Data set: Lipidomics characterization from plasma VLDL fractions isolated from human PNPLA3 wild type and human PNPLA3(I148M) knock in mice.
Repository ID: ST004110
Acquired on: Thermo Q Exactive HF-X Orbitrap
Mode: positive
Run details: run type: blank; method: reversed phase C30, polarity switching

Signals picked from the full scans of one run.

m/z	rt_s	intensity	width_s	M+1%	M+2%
645.6315	1236	3.3e5	40	-	-
269.1720	1236	2.9e5	33	-	-
202.1436	1236	2.7e5	12	-	-
817.8168	1236	2.7e5	17	-	-
647.6737	1236	1.9e5	10	-	-
259.1400	1237	3.1e5	26	-	-
241.0956	1237	2.8e5	23	-	-
323.1447	1237	2.5e5	7	-	-
224.8323	1238	2.7e5	8	-	-
248.0453	1238	2.2e5	14	-	-
453.3252	1238	2.2e5	5	-	-
205.0747	1238	2.1e5	10	-	-
243.1564	1239	2.3e5	7	-	-
788.7865	1240	3.1e5	11	-	-
924.9685	1240	2.6e5	16	-	-
265.0033	1240	2.2e5	10	-	-
229.1658	1241	2.6e5	12	-	-
686.6560	1242	2.9e5	60	-	-
212.1492	1242	2.7e5	8	-	-
546.5443	1242	2.3e5	7	-	-
577.5124	1242	2.7e5	40	-	-
740.5768	1243	3.2e5	12	-	-
354.3365	1243	2.8e5	162	-	-
1230.1683	1244	3.8e5	5	79	-
309.2277	1244	3.2e5	12	-	-
455.3772	1244	3.0e5	24	-	-
734.7265	1244	2.8e5	11	-	-
425.3660	1244	2.4e5	17	-	-
249.1706	1244	2.3e5	6	-	-
268.1760	1244	2.1e5	8	-	-
231.1451	1245	4.4e5	114	-	-
730.6603	1245	3.0e5	15	-	-
280.0965	1245	2.5e5	14	-	-
999.9793	1246	3.0e5	17	-	-
237.1330	1246	2.6e5	6	-	-
631.6493	1246	2.5e5	22	-	-
969.8879	1247	3.1e5	22	-	-
227.1866	1247	2.9e5	4	-	-
954.0053	1248	2.5e5	8	-	-
339.0514	1249	3.7e5	144	-	-
628.4998	1249	2.2e5	6	-	-
947.9118	1249	2.2e5	10	-	-
207.1602	1250	4.1e5	524	-	-
1056.0412	1250	3.4e5	11	-	-
266.1726	1250	3.4e5	258	-	-
319.2841	1250	2.5e5	11	-	-
265.2386	1250	2.4e5	13	-	-
726.6914	1250	2.2e5	8	-	-
221.1396	1250	4.7e5	383	-	-
631.6139	1250	4.2e5	36	-	-
663.6686	1250	3.6e5	78	-	-
390.2977	1250	3.3e5	120	-	-
685.6594	1250	2.0e5	8	-	-
872.7704	1251	3.3e5	12	-	-
311.1442	1252	2.5e5	8	-	-
1029.0135	1252	2.5e5	10	-	-
782.7232	1253	4.6e5	9	-	-
637.6242	1253	3.7e5	149	-	-
475.4624	1253	2.6e5	9	-	-
219.0859	1253	2.2e5	8	-	-
723.5165	1254	3.6e5	92	-	-
276.1192	1254	3.4e5	3	-	-
621.6237	1254	2.5e5	10	-	-
309.2276	1254	2.4e5	6	-	-
734.7269	1256	3.2e5	15	-	-
855.7880	1256	2.2e5	17	-	-
313.1166	1256	2.1e5	13	-	-
834.7548	1257	4.2e5	15	60	-
272.1547	1257	3.9e5	138	-	-
897.9444	1257	3.4e5	5	-	-
772.6748	1257	3.0e5	10	-	-
788.7874	1257	2.9e5	9	-	-
351.3296	1257	2.2e5	18	-	-
624.6110	1257	4.5e5	204	-	-
256.1754	1257	3.4e5	75	-	-
381.1492	1257	3.0e5	26	-	-
269.1720	1257	2.9e5	37	-	-
571.4612	1257	2.8e5	22	-	-
340.3320	1257	2.4e5	15	-	-
235.1301	1258	2.9e5	15	-	-
293.2698	1258	2.6e5	19	-	-
265.1657	1258	2.0e5	7	-	-
755.6769	1259	2.3e5	17	-	-
307.2490	1259	2.3e5	9	-	-
602.6071	1260	3.1e5	32	-	-
282.1173	1260	2.3e5	14	-	-
406.3106	1261	4.5e5	7	-	-
354.3364	1261	3.1e5	17	-	-
437.1934	1261	2.7e5	10	-	-
300.2017	1262	3.5e5	126	-	-
631.6488	1262	3.3e5	12	-	-
269.1970	1262	2.9e5	45	-	-
603.6182	1263	3.8e5	90	-	-
717.6694	1263	3.6e5	47	-	-
285.1669	1263	3.5e5	20	-	-
702.5370	1263	3.2e5	16	-	-
686.6559	1263	2.9e5	35	-	-
232.1546	1263	2.5e5	10	-	-
331.1723	1263	4.7e5	305	-	-
409.2546	1263	3.9e5	155	-	-
494.4767	1263	3.4e5	17	-	-
595.5236	1263	3.0e5	10	-	-
1013.9960	1263	3.0e5	13	-	-
506.5128	1263	3.0e5	10	-	-
259.1400	1263	3.0e5	12	-	-
239.0801	1263	2.9e5	32	-	-
591.6085	1263	2.8e5	18	-	-
939.9545	1263	2.5e5	14	-	-
323.1451	1263	2.3e5	6	-	-
952.9996	1264	4.7e5	26	-	-
680.6737	1264	4.4e5	65	-	-
817.8173	1264	4.1e5	17	-	-
224.8304	1264	3.6e5	38	-	-
1043.0297	1264	3.6e5	22	-	-
971.9489	1264	3.3e5	20	-	-
990.8657	1264	3.2e5	7	-	-
325.1981	1264	3.0e5	9	-	-
229.1658	1264	2.6e5	16	-	-
914.9424	1265	3.9e5	16	-	-
317.1568	1265	3.5e5	219	-	-
551.5219	1265	3.1e5	27	-	-
715.7072	1265	3.1e5	23	-	-
235.1301	1266	2.6e5	10	-	-
579.5530	1267	3.5e5	37	-	-
517.5098	1267	3.4e5	31	-	-
309.2278	1268	3.2e5	16	-	-
1266.1317	1268	2.6e5	9	-	-
577.5125	1269	3.4e5	31	-	-
1027.9142	1269	2.5e5	12	-	-
1049.1313	1270	3.4e5	25	-	-
227.2117	1270	3.0e5	64	-	-
938.9471	1270	3.0e5	12	-	-
611.5989	1270	2.9e5	19	-	-
241.1293	1270	2.5e5	13	-	-
283.2244	1270	3.0e5	11	-	-
702.5368	1270	2.9e5	10	-	-
409.1984	1270	2.5e5	8	-	-
659.6453	1272	4.0e5	57	-	-
1127.1247	1272	3.0e5	18	-	-
727.7434	1272	3.0e5	12	-	-
705.5899	1272	2.8e5	18	-	-
739.7038	1273	3.4e5	66	-	-
526.5020	1273	2.9e5	10	-	-
354.3365	1273	2.7e5	5	-	-
1267.1388	1273	2.6e5	5	-	-
560.5600	1274	2.4e5	7	-	-
588.5911	1275	4.7e5	93	-	-
259.1399	1275	2.3e5	5	-	-
512.3010	1276	3.5e5	84	-	-
681.4844	1276	3.4e5	31	-	-
659.6024	1276	3.2e5	30	-	-
1037.0921	1276	2.9e5	9	-	-
751.6318	1276	2.8e5	5	-	-
283.2128	1276	2.6e5	11	-	-
670.6310	1276	2.9e5	10	-	-
364.3420	1277	3.9e5	153	-	-
760.2209	1277	3.5e5	25	-	-
207.0853	1277	3.5e5	164	-	-
255.0749	1277	2.9e5	53	-	-
232.1543	1277	2.2e5	8	-	-
748.5253	1278	4.0e5	68	-	-
619.6415	1278	4.0e5	84	-	-
319.1725	1278	3.6e5	180	-	-
226.0991	1278	3.2e5	43	-	-
285.1671	1278	2.6e5	8	-	-
266.1725	1279	3.8e5	26	-	-
219.1450	1279	3.1e5	6	-	-
244.1655	1280	4.2e5	154	-	-
272.1547	1280	3.3e5	7	-	-
726.6923	1280	3.2e5	7	-	-
455.3774	1280	3.1e5	23	-	-
1010.0686	1280	2.8e5	17	-	-
265.1655	1280	2.2e5	7	-	-
691.6995	1281	3.4e5	55	-	-
578.5711	1281	3.2e5	20	-	-
290.2335	1281	3.1e5	9	-	-
203.1390	1281	2.9e5	13	-	-
300.2016	1282	3.6e5	16	-	-
719.7312	1282	3.3e5	25	-	-
681.4839	1283	3.6e5	22	-	-
969.8873	1283	3.2e5	14	-	-
282.1173	1283	3.1e5	13	-	-
235.1550	1283	2.9e5	14	-	-
571.4612	1283	2.9e5	10	-	-
947.9111	1283	2.2e5	11	-	-
639.6302	1283	3.6e5	67	-	-
778.7836	1283	3.5e5	7	-	-
873.8788	1283	2.8e5	6	-	-
714.6589	1283	2.7e5	10	-	-
523.4903	1283	2.6e5	10	-	-
254.1243	1284	3.4e5	297	-	-
354.3364	1285	3.7e5	5	-	-
740.7022	1285	3.3e5	34	-	-
283.2243	1285	3.2e5	5	-	-
1154.1532	1285	3.2e5	11	-	-
855.7872	1285	3.1e5	5	-	-
910.9806	1285	2.8e5	8	-	-
752.5211	1286	4.9e5	217	-	-
957.9618	1286	3.8e5	14	-	-
862.7856	1286	3.1e5	5	-	-
687.6754	1286	3.0e5	12	-	-
723.5129	1287	3.8e5	26	-	-
224.1757	1287	3.5e5	182	-	-
837.7737	1287	3.1e5	14	-	-
255.0852	1287	3.0e5	43	-	-
644.6534	1287	2.8e5	5	-	-
806.8147	1288	3.3e5	21	-	-
1023.0427	1288	2.7e5	10	-	-
845.8481	1288	2.5e5	8	-	-
799.6502	1289	4.6e5	8	-	-
239.0801	1289	3.1e5	29	-	-
526.5014	1289	2.7e5	16	-	-
1007.0480	1290	3.1e5	12	-	-
211.1804	1290	3.0e5	10	-	-
659.6794	1290	3.3e5	10	-	-
231.1351	1290	3.0e5	7	-	-
1009.0620	1291	4.0e5	9	-	-
227.2117	1291	3.8e5	24	-	-
344.2278	1291	2.8e5	7	-	-
751.6321	1291	2.5e5	3	-	-
551.5222	1292	3.2e5	9	-	-
1035.0796	1292	2.9e5	7	-	-
939.9546	1292	2.9e5	10	-	-
989.8623	1292	2.8e5	10	-	-
494.4763	1293	3.0e5	16	-	-
542.4263	1293	2.8e5	11	-	-
922.9524	1293	2.7e5	11	-	-
714.6591	1293	2.7e5	10	-	-
430.3641	1293	2.3e5	11	-	-
381.1492	1294	3.6e5	38	-	-
421.3518	1294	3.4e5	211	-	-
567.4921	1294	3.2e5	10	-	-
232.1120	1294	3.1e5	18	-	-
855.7875	1294	2.7e5	5	-	-
971.0078	1295	3.5e5	13	-	-
644.6530	1295	3.0e5	4	-	-
241.0955	1295	3.0e5	5	-	-
896.9365	1295	2.8e5	7	-	-
1027.9118	1296	2.8e5	7	-	-
201.1597	1296	3.5e5	179	-	-
534.5440	1296	3.4e5	34	-	-
995.0738	1296	2.9e5	11	-	-
971.9481	1297	3.7e5	30	-	-
214.1298	1297	3.6e5	16	-	-
282.1172	1297	3.1e5	15	-	-
967.0425	1297	3.0e5	12	-	-
365.1359	1297	2.6e5	9	-	-
211.1804	1297	2.6e5	7	-	-
980.0196	1297	2.3e5	7	-	-
715.7076	1298	3.9e5	17	-	-
510.4046	1298	3.5e5	60	-	-
843.8456	1298	3.1e5	8	-	-
354.3365	1298	2.9e5	11	-	-
595.5234	1299	3.4e5	10	-	-
723.7222	1299	3.0e5	16	-	-
224.8303	1300	3.7e5	36	-	-
762.7577	1301	3.2e5	48	-	-
568.5482	1301	3.1e5	13	-	-
910.9814	1302	4.0e5	11	-	-
1029.0137	1302	3.7e5	13	-	-
871.8749	1302	3.5e5	8	-	-
579.5531	1302	3.4e5	15	-	-
685.4360	1302	3.0e5	10	-	-
943.9799	1302	2.4e5	5	-	-
276.1188	1302	2.4e5	13	-	-
739.5989	1303	3.9e5	6	-	-
816.8188	1303	3.2e5	22	-	-
687.6753	1303	3.0e5	7	-	-
226.1912	1303	4.2e5	155	-	-
309.2277	1303	3.6e5	10	-	-
550.5399	1303	3.2e5	40	-	-
680.5783	1303	3.1e5	5	-	-
421.3517	1303	3.1e5	10	-	-
235.1300	1303	2.4e5	10	-	-
929.9335	1304	4.1e5	12	-	-
985.9979	1304	4.0e5	28	-	-
727.7435	1304	3.7e5	74	-	-
979.0163	1304	3.6e5	19	-	-
870.9191	1304	3.5e5	12	-	-
606.6028	1304	3.3e5	10	-	-
686.6552	1304	3.2e5	10	-	-
280.1758	1304	2.5e5	5	-	-
996.0166	1305	4.8e5	24	-	-
631.6494	1305	4.1e5	44	-	-
333.1880	1305	4.1e5	142	-	-
969.8871	1305	3.5e5	25	-	-
223.1916	1305	3.1e5	27	-	-
751.6325	1305	3.0e5	9	-	-
315.1775	1305	2.8e5	4	-	-
741.7595	1305	2.7e5	17	-	-
775.6953	1305	2.4e5	5	-	-
231.0933	1306	4.2e5	249	-	-
207.1239	1306	3.5e5	12	-	-
344.2278	1306	3.1e5	26	-	-
760.2213	1306	3.0e5	9	-	-
527.4352	1307	3.8e5	21	-	-
435.4561	1307	3.5e5	10	-	-
1113.1064	1307	3.4e5	23	-	-
551.5222	1307	2.8e5	10	-	-
1023.0412	1309	3.8e5	7	-	-
272.1547	1309	3.5e5	9	-	-
261.2423	1309	2.4e5	10	-	-
201.1597	1310	3.9e5	8	-	-
232.1121	1310	3.7e5	14	-	-
438.2275	1310	2.7e5	7	-	-
272.9695	1310	2.5e5	7	-	-
860.7652	1310	4.7e5	92	-	-
596.5795	1310	3.6e5	52	-	-
299.1098	1310	3.5e5	39	-	-
1044.0265	1310	3.4e5	15	-	-
254.1243	1310	3.3e5	30	-	-
226.1742	1310	3.1e5	9	-	-
1072.0594	1311	3.8e5	10	-	-
783.8063	1311	3.0e5	11	-	-
765.7200	1312	4.9e5	64	-	-
602.6068	1312	4.3e5	32	-	-
853.9158	1312	3.3e5	13	-	-
1063.1089	1312	3.3e5	4	-	-
939.0125	1312	3.2e5	15	-	-
479.4828	1312	3.1e5	15	-	-
838.7858	1312	2.8e5	4	-	-
246.1277	1313	4.8e5	508	-	-
536.5049	1313	4.7e5	49	-	-
639.6304	1314	4.0e5	62	-	-
955.0100	1314	3.3e5	9	-	-
413.2662	1314	3.2e5	17	-	-
1266.1335	1315	4.6e5	10	-	-
649.6564	1315	4.0e5	13	-	-
213.0981	1315	3.5e5	273	-	-
551.2405	1315	3.5e5	22	-	-
269.1721	1315	3.4e5	32	-	-
260.1352	1315	3.1e5	20	-	-
204.1173	1315	2.8e5	6	-	-
659.6810	1315	2.6e5	7	-	-
719.6501	1316	3.6e5	9	-	-
510.4780	1316	3.5e5	30	-	-
607.5840	1316	2.6e5	11	-	-
680.6394	1317	3.4e5	8	-	-
213.1097	1317	2.9e5	17	-	-
279.0932	1317	4.6e5	190	-	-
283.2247	1317	2.6e5	10	-	-
554.5329	1318	4.4e5	149	-	-
229.1546	1318	4.3e5	80	-	-
624.6111	1318	4.1e5	59	-	-
261.1317	1318	3.8e5	50	-	-
887.9155	1318	3.8e5	18	-	-
300.2015	1318	3.5e5	19	-	-
226.0992	1318	3.1e5	8	-	-
545.5411	1318	2.9e5	10	-	-
761.6720	1319	4.6e5	23	-	-
283.1756	1320	4.7e5	236	-	-
685.6958	1320	4.3e5	68	-	-
455.3773	1320	4.2e5	30	-	-
227.1753	1320	4.0e5	381	-	-
256.1754	1320	3.5e5	9	-	-
209.1536	1320	3.4e5	58	-	-
928.9263	1320	3.3e5	5	-	-
203.1389	1320	2.5e5	7	-	-
277.1406	1321	3.9e5	223	-	-
282.1172	1321	3.7e5	17	-	-
929.9339	1321	3.4e5	10	-	-
878.8173	1322	4.2e5	10	-	-
409.3121	1322	3.3e5	9	-	-
760.2209	1322	3.1e5	9	-	-
859.8870	1322	3.1e5	10	-	-
309.2278	1322	3.0e5	9	-	-
214.1299	1323	2.9e5	13	-	-
725.6883	1323	4.8e5	114	-	-
243.1089	1323	4.5e5	41	-	-
844.8493	1323	3.5e5	10	-	-
266.1726	1323	3.4e5	18	-	-
1023.1063	1323	2.8e5	5	-	-
280.1758	1323	2.7e5	10	-	-
607.5845	1324	3.9e5	11	-	-
479.4823	1324	3.6e5	11	-	-
233.0786	1324	3.4e5	10	-	-
339.0514	1324	3.4e5	16	-	-
899.9032	1324	3.4e5	4	-	-
713.7278	1324	3.2e5	8	-	-
269.1971	1324	2.8e5	11	-	-
745.6978	1325	4.9e5	97	-	-
363.3103	1325	4.2e5	80	-	-
213.0982	1325	3.2e5	16	-	-
443.1830	1325	3.2e5	8	-	-
787.8286	1325	3.1e5	11	-	-
535.5454	1325	2.8e5	6	-	-
463.4874	1326	2.9e5	10	-	-
995.0104	1327	4.9e5	42	-	-
1008.0488	1327	4.6e5	31	-	-
681.4842	1327	3.8e5	43	-	-
596.5795	1327	3.6e5	47	-	-
644.6537	1327	3.5e5	23	-	-
895.9283	1327	3.2e5	7	-	-
766.7195	1328	4.5e5	63	-	-
231.1591	1328	4.3e5	90	-	-
730.6573	1328	4.1e5	12	-	-
1079.1048	1328	3.9e5	16	-	-
898.9502	1328	3.2e5	21	-	-
1106.1975	1328	3.0e5	4	-	-
211.1804	1328	2.9e5	9	-	-
